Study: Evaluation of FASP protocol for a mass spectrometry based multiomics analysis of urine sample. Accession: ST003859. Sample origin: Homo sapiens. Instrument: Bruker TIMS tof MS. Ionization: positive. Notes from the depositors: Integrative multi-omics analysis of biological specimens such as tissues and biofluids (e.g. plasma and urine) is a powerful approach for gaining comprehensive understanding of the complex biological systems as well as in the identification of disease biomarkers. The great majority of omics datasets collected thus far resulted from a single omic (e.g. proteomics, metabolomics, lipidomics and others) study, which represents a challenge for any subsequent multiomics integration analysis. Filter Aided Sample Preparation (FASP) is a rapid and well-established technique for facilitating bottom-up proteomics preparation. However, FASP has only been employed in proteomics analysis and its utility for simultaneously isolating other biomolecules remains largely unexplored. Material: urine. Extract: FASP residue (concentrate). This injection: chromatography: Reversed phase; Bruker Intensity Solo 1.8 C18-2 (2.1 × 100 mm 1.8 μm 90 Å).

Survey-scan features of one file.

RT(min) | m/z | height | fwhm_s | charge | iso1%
6.13 | 120.080 | 3.3e3 | 6 | - | -
6.13 | 366.111 | 2.4e3 | 7 | - | -
6.13 | 402.225 | 2.4e3 | 5 | 2 | 42
6.13 | 312.049 | 2.2e3 | 5 | - | -
6.13 | 176.069 | 2.1e3 | 7 | - | -
6.13 | 251.137 | 8.9e3 | 5 | 1 | 17
6.13 | 284.060 | 8.8e3 | 7 | - | -
6.13 | 242.049 | 3.6e3 | 7 | - | -
6.13 | 569.282 | 3.4e3 | 5 | - | -
6.13 | 164.036 | 3.0e3 | 11 | - | -
6.13 | 364.194 | 2.8e3 | 4 | - | -
6.13 | 711.098 | 2.7e3 | 5 | 2 | 83
6.13 | 238.054 | 2.5e3 | 7 | - | -
6.13 | 364.150 | 2.2e3 | 13 | - | -
6.14 | 127.074 | 5.1e3 | 5 | - | -
6.14 | 306.041 | 4.1e3 | 5 | - | -
6.14 | 177.111 | 3.3e3 | 5 | - | -
6.14 | 330.145 | 3.2e3 | 5 | - | -
6.14 | 255.083 | 2.9e3 | 7 | - | -
6.16 | 164.069 | 7.8e3 | 5 | 1 | 15
6.16 | 786.380 | 7.1e3 | 4 | - | -
6.16 | 343.096 | 6.2e3 | 5 | - | -
6.16 | 535.151 | 5.6e3 | 5 | 1 | 29
6.16 | 785.879 | 4.2e3 | 5 | 1 | 68
6.16 | 682.382 | 3.5e3 | 5 | 1 | 38
6.16 | 384.198 | 2.9e3 | 5 | - | -
6.16 | 210.158 | 2.8e3 | 5 | - | -
6.16 | 225.060 | 2.6e3 | 6 | - | -
6.16 | 439.118 | 2.6e3 | 6 | - | -
6.16 | 209.079 | 2.4e3 | 9 | - | -
6.16 | 744.828 | 2.2e3 | 4 | 2 | 83
6.16 | 236.092 | 2.2e3 | 13 | - | -
6.16 | 629.106 | 2.1e3 | 5 | - | -
6.17 | 300.199 | 9.9e3 | 6 | 1 | 15
6.17 | 310.089 | 7.7e3 | 6 | 1 | 16
6.17 | 786.129 | 6.9e3 | 5 | 2 | 57
6.17 | 89.059 | 4.9e3 | 5 | - | -
6.17 | 61.039 | 4.1e3 | 16 | - | -
6.17 | 560.219 | 3.5e3 | 5 | 1 | 41
6.17 | 384.126 | 3.3e3 | 7 | - | -
6.17 | 428.188 | 3.1e3 | 5 | - | -
6.17 | 218.041 | 3.1e3 | 7 | - | -
6.17 | 241.105 | 3.1e3 | 5 | - | -
6.17 | 1238.656 | 2.6e3 | 2 | - | -
6.17 | 303.105 | 2.5e3 | 5 | - | -
6.17 | 712.829 | 2.5e3 | 4 | 2 | 78
6.17 | 45.033 | 2.3e3 | 5 | - | -
6.17 | 60.080 | 8.9e3 | 5 | - | -
6.17 | 290.194 | 7.5e3 | 7 | 1 | 19
6.17 | 681.238 | 7.3e3 | 5 | 1 | 39
6.17 | 716.302 | 5.3e3 | 5 | 3 | 95
6.17 | 133.085 | 4.5e3 | 5 | - | -
6.17 | 223.095 | 3.7e3 | 6 | - | -
6.17 | 293.109 | 3.7e3 | 5 | - | -
6.17 | 321.127 | 3.2e3 | 7 | 1 | 22
6.17 | 171.064 | 2.6e3 | 6 | - | -
6.17 | 434.162 | 2.4e3 | 6 | 1 | 31
6.17 | 327.152 | 2.2e3 | 5 | - | -
6.18 | 313.676 | 4.8e3 | 4 | 2 | 34
6.18 | 932.930 | 4.3e3 | 6 | 2 | 82
6.18 | 189.074 | 3.3e3 | 6 | - | -
6.18 | 81.033 | 2.4e3 | 9 | - | -
6.18 | 565.162 | 2.4e3 | 3 | - | -
6.19 | 313.137 | 9.8e3 | 5 | 1 | 18
6.19 | 342.188 | 3.9e3 | 4 | 1 | 24
6.19 | 69.033 | 3.3e3 | 5 | - | -
6.19 | 160.038 | 2.9e3 | 6 | - | -
6.19 | 626.346 | 2.2e3 | 4 | - | -
6.20 | 206.043 | 8.3e3 | 11 | 1 | 24
6.20 | 340.136 | 2.9e3 | 4 | 1 | 22
6.20 | 132.043 | 2.7e3 | 11 | - | -
6.20 | 221.079 | 2.5e3 | 5 | - | -
6.20 | 129.053 | 2.5e3 | 6 | - | -
6.21 | 563.644 | 9.2e3 | 4 | 3 | 88
6.21 | 610.694 | 5.6e3 | 5 | 3 | 103
6.21 | 844.962 | 3.9e3 | 4 | 2 | 104
6.21 | 403.167 | 3.3e3 | 8 | 1 | 25
6.21 | 53.038 | 3.0e3 | 9 | - | -
6.21 | 77.038 | 2.7e3 | 9 | - | -
6.22 | 320.121 | 8.3e3 | 5 | - | -
6.22 | 564.258 | 3.8e3 | 6 | 2 | 35
6.22 | 317.205 | 3.2e3 | 6 | - | -
6.22 | 67.054 | 2.7e3 | 8 | - | -
6.23 | 254.173 | 1.0e4 | 5 | 1 | 16
6.23 | 465.270 | 5.8e3 | 4 | 2 | 47
6.23 | 257.184 | 4.4e3 | 4 | - | -
6.23 | 188.105 | 4.1e3 | 4 | - | -
6.23 | 396.136 | 3.7e3 | 6 | - | -
6.23 | 274.115 | 3.2e3 | 4 | - | -
6.23 | 239.089 | 2.8e3 | 8 | - | -
6.23 | 1029.716 | 2.7e3 | 2 | - | -
6.23 | 354.163 | 2.4e3 | 4 | - | -
6.24 | 304.209 | 8.7e3 | 5 | 1 | 20
6.24 | 50.015 | 4.7e3 | 6 | - | -
6.24 | 453.158 | 4.5e3 | 5 | - | -
6.24 | 325.087 | 3.4e3 | 6 | - | -
6.24 | 285.179 | 3.4e3 | 8 | - | -
6.24 | 795.351 | 2.5e3 | 4 | 1 | 44
6.25 | 563.757 | 6.5e3 | 8 | 1 | 21
6.25 | 123.043 | 5.3e3 | 6 | - | -
6.25 | 108.019 | 4.7e3 | 6 | - | -
6.25 | 166.121 | 3.5e3 | 4 | - | -
6.25 | 283.165 | 3.1e3 | 3 | - | -
6.25 | 195.075 | 2.8e3 | 6 | - | -
6.26 | 235.106 | 1.1e4 | 5 | - | -
6.26 | 637.833 | 4.9e3 | 3 | 2 | 62
6.26 | 327.200 | 4.4e3 | 5 | - | -
6.26 | 319.133 | 4.0e3 | 6 | - | -
6.26 | 301.137 | 2.7e3 | 7 | - | -
6.26 | 361.110 | 2.2e3 | 7 | - | -
6.27 | 241.116 | 7.5e3 | 5 | 1 | 12
6.27 | 342.199 | 7.1e3 | 5 | 1 | 15
6.27 | 166.085 | 6.3e3 | 12 | - | -
6.27 | 297.151 | 3.6e3 | 5 | 1 | 26
6.27 | 134.095 | 3.6e3 | 5 | - | -
6.27 | 357.126 | 3.4e3 | 9 | - | -
6.27 | 83.049 | 3.3e3 | 9 | - | -
6.27 | 312.178 | 3.2e3 | 5 | - | -
6.27 | 746.868 | 2.7e3 | 6 | 2 | 87
6.27 | 301.083 | 2.4e3 | 5 | - | -
6.27 | 343.158 | 2.3e3 | 5 | - | -
6.27 | 180.062 | 2.3e3 | 6 | - | -
6.28 | 420.173 | 5.6e3 | 5 | 1 | 24
6.28 | 276.131 | 5.3e3 | 3 | - | -
6.28 | 795.324 | 2.8e3 | 3 | - | -
6.28 | 328.173 | 2.3e3 | 8 | - | -
6.29 | 175.077 | 1.1e4 | 4 | 1 | 12
6.29 | 229.153 | 1.0e4 | 5 | 1 | 12
6.29 | 360.199 | 8.8e3 | 5 | 1 | 21
6.29 | 69.069 | 7.9e3 | 3 | - | -
6.29 | 61.010 | 4.4e3 | 6 | - | -
6.29 | 223.140 | 4.4e3 | 6 | - | -
6.29 | 312.153 | 3.0e3 | 6 | - | -
6.29 | 158.080 | 3.0e3 | 8 | - | -
6.29 | 308.630 | 2.4e3 | 3 | - | -
6.29 | 115.074 | 2.2e3 | 4 | - | -
6.29 | 97.064 | 2.2e3 | 5 | - | -
6.29 | 794.924 | 2.2e3 | 3 | - | -
6.29 | 145.132 | 2.1e3 | 5 | - | -
6.30 | 209.127 | 7.2e3 | 6 | 1 | 12
6.30 | 70.065 | 6.8e3 | 7 | - | -
6.30 | 330.116 | 3.1e3 | 6 | 1 | 28
6.30 | 352.145 | 2.7e3 | 6 | 1 | 26
6.30 | 182.079 | 2.4e3 | 13 | - | -
6.31 | 330.163 | 1.1e4 | 6 | - | -
6.31 | 210.111 | 1.1e4 | 5 | - | -
6.31 | 86.096 | 8.0e3 | 11 | - | -
6.31 | 261.122 | 6.7e3 | 6 | - | -
6.31 | 106.049 | 3.8e3 | 5 | - | -
6.31 | 211.106 | 2.8e3 | 14 | - | -
6.31 | 393.077 | 2.8e3 | 6 | - | -
6.32 | 263.100 | 6.9e3 | 7 | 1 | 19
6.32 | 265.152 | 4.2e3 | 5 | - | -
6.32 | 934.025 | 3.4e3 | 5 | 3 | 151
6.32 | 70.028 | 3.2e3 | 8 | - | -
6.32 | 224.090 | 2.5e3 | 6 | - | -
6.32 | 195.064 | 2.2e3 | 10 | - | -
6.32 | 60.044 | 2.1e3 | 6 | - | -
6.33 | 250.072 | 1.0e4 | 6 | 1 | 15
6.33 | 245.090 | 9.1e3 | 6 | 1 | 13
6.33 | 204.067 | 6.1e3 | 6 | - | -
6.33 | 272.054 | 6.0e3 | 6 | 1 | 16
6.33 | 72.080 | 5.7e3 | 8 | - | -
6.33 | 217.096 | 3.6e3 | 6 | - | -
6.33 | 453.183 | 3.5e3 | 6 | - | -
6.33 | 655.338 | 3.3e3 | 5 | 1 | 33
6.33 | 277.152 | 3.1e3 | 5 | - | -
6.33 | 403.157 | 2.7e3 | 7 | - | -
6.33 | 267.121 | 2.5e3 | 6 | - | -
6.33 | 309.138 | 2.4e3 | 6 | - | -
6.34 | 287.158 | 8.8e3 | 6 | 1 | 18
6.34 | 274.108 | 6.6e3 | 4 | 1 | 17
6.34 | 232.062 | 5.5e3 | 6 | 1 | 14
6.34 | 344.179 | 4.3e3 | 11 | - | -
6.34 | 352.184 | 2.5e3 | 4 | - | -
6.34 | 269.147 | 2.4e3 | 7 | - | -
6.34 | 337.100 | 2.1e3 | 4 | - | -
6.34 | 357.174 | 2.1e3 | 5 | - | -
6.35 | 320.158 | 1.1e4 | 4 | 1 | 21
6.35 | 116.070 | 4.1e3 | 35 | - | -
6.35 | 150.054 | 3.7e3 | 6 | - | -
6.35 | 229.116 | 2.7e3 | 6 | - | -
6.35 | 227.127 | 2.5e3 | 6 | - | -
6.36 | 210.147 | 4.4e3 | 4 | - | -
6.36 | 333.079 | 2.5e3 | 6 | - | -
6.37 | 228.158 | 9.2e3 | 3 | - | -
6.37 | 245.184 | 7.5e3 | 8 | 1 | 14
6.37 | 218.173 | 3.9e3 | 3 | - | -
6.37 | 354.152 | 3.3e3 | 5 | 1 | 27
6.37 | 382.110 | 2.4e3 | 7 | - | -
6.37 | 334.116 | 2.3e3 | 5 | - | -
6.37 | 283.126 | 2.2e3 | 7 | - | -
6.38 | 659.308 | 2.4e3 | 4 | - | -
6.38 | 396.125 | 2.3e3 | 7 | - | -
6.39 | 348.235 | 7.6e3 | 5 | 1 | 18
6.39 | 314.157 | 4.1e3 | 5 | 1 | 28
6.39 | 318.098 | 3.3e3 | 5 | - | -
6.39 | 203.041 | 3.1e3 | 6 | - | -
6.39 | 823.884 | 3.1e3 | 6 | 2 | 63
6.39 | 175.147 | 2.5e3 | 5 | - | -
6.39 | 180.010 | 2.3e3 | 5 | - | -
6.39 | 791.374 | 2.2e3 | 5 | - | -
6.39 | 317.112 | 2.2e3 | 5 | - | -
6.39 | 106.028 | 2.2e3 | 6 | - | -
6.40 | 310.162 | 1.0e4 | 4 | 1 | 18
6.40 | 51.023 | 9.2e3 | 7 | - | -
6.40 | 328.158 | 7.5e3 | 6 | 1 | 18
6.40 | 251.046 | 7.2e3 | 5 | - | -
6.40 | 311.131 | 6.8e3 | 5 | 1 | 25
6.40 | 269.057 | 5.0e3 | 6 | - | -
6.40 | 409.158 | 4.8e3 | 14 | - | -
6.40 | 152.069 | 4.5e3 | 6 | - | -
6.40 | 162.020 | 4.5e3 | 6 | - | -
6.40 | 330.225 | 3.9e3 | 4 | - | -
6.40 | 130.049 | 3.5e3 | 8 | - | -
6.40 | 269.111 | 3.3e3 | 5 | - | -
6.40 | 309.054 | 3.1e3 | 9 | 1 | 19
6.40 | 206.025 | 2.8e3 | 6 | - | -
6.40 | 293.057 | 2.8e3 | 6 | - | -
6.40 | 453.157 | 2.6e3 | 6 | - | -
6.40 | 452.153 | 2.2e3 | 6 | - | -
6.40 | 333.049 | 2.2e3 | 6 | - | -
6.41 | 279.098 | 6.1e3 | 5 | 1 | 16
6.41 | 50.015 | 4.6e3 | 6 | - | -
6.41 | 328.100 | 4.0e3 | 6 | 1 | 24
6.41 | 410.155 | 2.2e3 | 9 | 1 | 35
6.42 | 227.136 | 3.0e3 | 4 | - | -
6.43 | 135.054 | 6.8e3 | 7 | - | -
6.43 | 160.095 | 2.1e3 | 7 | - | -
6.44 | 207.063 | 8.5e3 | 5 | 1 | 13
6.44 | 332.131 | 5.7e3 | 5 | 1 | 26
6.44 | 85.028 | 4.6e3 | 4 | - | -
6.44 | 91.053 | 4.1e3 | 9 | - | -
6.44 | 76.039 | 3.6e3 | 2 | - | -
6.44 | 789.296 | 2.9e3 | 4 | 2 | 86
6.44 | 118.064 | 2.5e3 | 6 | - | -
6.44 | 520.530 | 2.3e3 | 5 | 3 | 95
6.44 | 326.193 | 2.2e3 | 8 | - | -
6.45 | 345.232 | 7.3e3 | 6 | - | -
6.45 | 153.053 | 4.5e3 | 6 | - | -
6.45 | 526.533 | 2.8e3 | 4 | 3 | 119
6.45 | 133.085 | 2.5e3 | 5 | - | -
6.46 | 334.137 | 3.2e3 | 8 | - | -
6.46 | 251.136 | 3.1e3 | 5 | - | -
6.46 | 365.153 | 2.5e3 | 5 | - | -
6.47 | 453.269 | 6.1e3 | 5 | - | -
6.47 | 146.059 | 5.3e3 | 6 | - | -
6.47 | 453.019 | 5.1e3 | 5 | 2 | 60
6.47 | 61.084 | 2.8e3 | 6 | - | -
6.47 | 362.214 | 2.8e3 | 9 | - | -
6.47 | 371.262 | 2.6e3 | 5 | - | -
6.47 | 358.195 | 2.3e3 | 7 | - | -
6.48 | 591.695 | 1.1e4 | 5 | - | -
6.48 | 592.295 | 8.6e3 | 7 | - | -
6.48 | 401.200 | 7.2e3 | 8 | 1 | 28
6.48 | 313.082 | 4.3e3 | 7 | - | -
6.48 | 603.689 | 4.1e3 | 5 | 3 | 104
6.48 | 592.495 | 3.6e3 | 8 | - | -
6.48 | 287.194 | 3.6e3 | 5 | - | -
6.49 | 194.079 | 9.5e3 | 7 | 1 | 13
6.49 | 326.168 | 7.3e3 | 6 | 1 | 15
6.49 | 261.121 | 7.1e3 | 6 | - | -
6.49 | 405.129 | 3.3e3 | 9 | 1 | 27
6.49 | 341.103 | 2.8e3 | 8 | - | -
6.49 | 275.158 | 2.5e3 | 6 | - | -
6.50 | 257.147 | 6.1e3 | 7 | 1 | 19
6.50 | 556.189 | 4.7e3 | 5 | 2 | 49
6.50 | 290.194 | 3.9e3 | 7 | 1 | 22
6.50 | 370.110 | 3.2e3 | 7 | - | -
6.50 | 408.184 | 2.5e3 | 4 | - | -
6.51 | 423.136 | 9.9e3 | 10 | 1 | 26
6.51 | 362.082 | 7.7e3 | 7 | 1 | 23
6.51 | 286.137 | 3.4e3 | 7 | 1 | 29
6.51 | 533.520 | 2.5e3 | 4 | 2 | 87
6.51 | 533.771 | 2.4e3 | 5 | 2 | 52
6.51 | 480.229 | 2.4e3 | 5 | 1 | 35
6.51 | 357.126 | 2.1e3 | 8 | - | -
6.51 | 147.054 | 2.1e3 | 6 | - | -
6.52 | 144.043 | 1.1e4 | 10 | - | -
6.52 | 63.022 | 6.3e3 | 5 | - | -
6.52 | 222.085 | 5.0e3 | 6 | - | -
6.52 | 116.048 | 4.9e3 | 5 | - | -
6.52 | 61.007 | 4.5e3 | 10 | - | -
6.52 | 318.134 | 2.3e3 | 5 | - | -
6.53 | 322.089 | 5.3e3 | 7 | 1 | 23
6.53 | 229.071 | 4.8e3 | 6 | - | -
6.53 | 81.033 | 4.1e3 | 7 | - | -
6.53 | 62.015 | 3.5e3 | 11 | - | -
6.53 | 471.288 | 3.1e3 | 5 | 1 | 26
6.53 | 260.056 | 2.7e3 | 5 | - | -
6.53 | 511.199 | 2.3e3 | 5 | 1 | 43
6.54 | 304.079 | 8.0e3 | 6 | 1 | 19
6.54 | 259.097 | 6.1e3 | 5 | - | -
6.54 | 164.069 | 4.5e3 | 7 | - | -
6.54 | 390.136 | 4.2e3 | 6 | - | -
6.54 | 363.160 | 4.2e3 | 6 | - | -
6.54 | 208.095 | 3.2e3 | 7 | - | -
6.55 | 260.090 | 4.7e3 | 7 | - | -
6.55 | 442.151 | 3.9e3 | 8 | 1 | 34
6.55 | 245.184 | 3.6e3 | 5 | - | -
6.55 | 395.092 | 3.1e3 | 6 | - | -
6.55 | 358.202 | 3.1e3 | 4 | - | -
6.55 | 353.084 | 2.3e3 | 11 | - | -
6.55 | 230.078 | 2.1e3 | 8 | - | -
6.55 | 304.209 | 8.6e3 | 4 | 1 | 18
6.55 | 391.154 | 6.9e3 | 8 | - | -
6.55 | 341.081 | 5.7e3 | 7 | 1 | 15
6.55 | 254.100 | 3.5e3 | 9 | - | -
6.55 | 205.095 | 3.3e3 | 8 | - | -
6.55 | 163.037 | 2.7e3 | 7 | - | -
6.55 | 197.090 | 2.5e3 | 5 | - | -
6.56 | 407.217 | 8.3e3 | 4 | 1 | 24
6.56 | 268.163 | 3.1e3 | 5 | - | -
6.56 | 580.812 | 2.6e3 | 4 | 2 | 63
6.56 | 323.151 | 2.5e3 | 5 | - | -
6.56 | 122.026 | 2.5e3 | 8 | - | -
6.57 | 319.099 | 8.7e3 | 7 | - | -
6.57 | 371.141 | 6.9e3 | 6 | 1 | 22
6.57 | 255.132 | 4.3e3 | 7 | - | -
6.57 | 250.109 | 3.2e3 | 6 | - | -
6.57 | 286.199 | 3.2e3 | 4 | - | -
6.57 | 427.165 | 2.1e3 | 4 | - | -
6.58 | 310.126 | 5.5e3 | 4 | 1 | 15
6.58 | 164.036 | 5.2e3 | 6 | - | -
6.58 | 272.090 | 5.0e3 | 6 | - | -
6.58 | 344.203 | 4.1e3 | 7 | - | -
6.58 | 366.115 | 4.0e3 | 6 | 1 | 23
6.58 | 405.183 | 3.7e3 | 6 | 1 | 22
6.58 | 209.126 | 3.3e3 | 6 | - | -
6.58 | 249.120 | 3.3e3 | 6 | - | -
6.58 | 519.189 | 2.6e3 | 7 | 1 | 34
6.60 | 510.161 | 2.4e3 | 5 | - | -
6.61 | 217.095 | 6.4e3 | 5 | - | -
6.61 | 440.206 | 5.8e3 | 4 | 1 | 27
6.61 | 144.079 | 4.5e3 | 5 | - | -
6.61 | 362.148 | 2.8e3 | 4 | - | -
6.61 | 285.142 | 2.6e3 | 6 | - | -
6.61 | 301.116 | 2.2e3 | 4 | - | -
6.62 | 500.303 | 2.7e3 | 4 | - | -
6.62 | 756.752 | 2.1e3 | 6 | - | -
6.63 | 162.053 | 1.0e4 | 7 | 1 | 11
6.63 | 756.349 | 3.1e3 | 7 | - | -
6.63 | 945.438 | 2.8e3 | 5 | - | -
6.63 | 898.922 | 2.6e3 | 4 | - | -
6.63 | 167.069 | 2.5e3 | 14 | - | -
6.63 | 485.209 | 2.4e3 | 5 | - | -
6.63 | 719.139 | 2.1e3 | 6 | - | -
6.63 | 340.172 | 8.2e3 | 7 | - | -
6.63 | 318.225 | 8.2e3 | 5 | 1 | 20
6.63 | 356.167 | 5.8e3 | 5 | 1 | 24
6.63 | 200.105 | 5.0e3 | 5 | 1 | 23
6.63 | 360.173 | 3.2e3 | 5 | - | -
6.63 | 360.066 | 2.9e3 | 6 | - | -
6.63 | 756.551 | 2.5e3 | 4 | - | -
6.63 | 172.038 | 2.2e3 | 11 | - | -
6.63 | 898.670 | 2.1e3 | 4 | 2 | 69
6.64 | 346.194 | 3.6e3 | 9 | - | -
6.64 | 301.082 | 3.0e3 | 7 | - | -
6.65 | 304.163 | 3.4e3 | 4 | - | -
6.65 | 945.186 | 2.6e3 | 5 | 2 | 72
6.66 | 680.717 | 8.7e3 | 4 | 3 | 108
6.66 | 510.789 | 6.4e3 | 5 | 2 | 64
6.66 | 511.040 | 5.5e3 | 5 | 2 | 45
6.66 | 740.335 | 4.4e3 | 4 | 1 | 50
6.66 | 480.251 | 4.4e3 | 5 | 1 | 31
6.66 | 546.294 | 3.0e3 | 4 | - | -
6.66 | 304.046 | 2.5e3 | 8 | - | -
6.67 | 467.114 | 7.0e3 | 6 | 1 | 29
6.67 | 280.152 | 4.9e3 | 5 | - | -
6.67 | 138.065 | 3.6e3 | 6 | - | -
6.67 | 320.117 | 3.6e3 | 12 | - | -
6.67 | 291.084 | 3.1e3 | 7 | - | -
6.67 | 420.128 | 2.3e3 | 6 | - | -
6.67 | 382.110 | 2.3e3 | 8 | - | -
6.68 | 372.183 | 1.1e4 | 5 | 1 | 21
6.68 | 355.156 | 5.6e3 | 6 | - | -
6.68 | 297.178 | 4.6e3 | 5 | 1 | 20
6.68 | 269.158 | 4.2e3 | 4 | - | -
6.68 | 507.262 | 3.2e3 | 4 | 2 | 63
6.69 | 377.139 | 1.2e4 | 8 | 1 | 20
6.69 | 539.278 | 3.5e3 | 5 | 1 | 34
6.69 | 442.267 | 2.8e3 | 5 | 2 | 52
6.70 | 327.084 | 1.1e4 | 5 | 1 | 15
6.70 | 225.121 | 8.9e3 | 7 | - | -
6.70 | 234.056 | 4.2e3 | 5 | - | -
6.70 | 538.156 | 2.9e3 | 6 | 1 | 40
6.70 | 251.084 | 2.9e3 | 4 | - | -
6.70 | 193.048 | 2.5e3 | 7 | - | -
6.70 | 223.094 | 2.4e3 | 8 | - | -
6.70 | 293.113 | 2.3e3 | 6 | - | -
6.71 | 839.425 | 2.7e3 | 8 | 1 | 55
6.72 | 466.226 | 5.5e3 | 4 | 1 | 25
6.72 | 258.204 | 5.4e3 | 4 | - | -
6.72 | 281.097 | 2.7e3 | 5 | - | -
6.72 | 420.217 | 2.2e3 | 7 | 2 | 44
6.72 | 369.115 | 2.1e3 | 7 | - | -
6.73 | 177.053 | 8.6e3 | 7 | - | -
6.73 | 326.193 | 6.9e3 | 7 | - | -
6.73 | 239.137 | 5.3e3 | 5 | 1 | 18
6.73 | 369.079 | 4.7e3 | 7 | 1 | 25
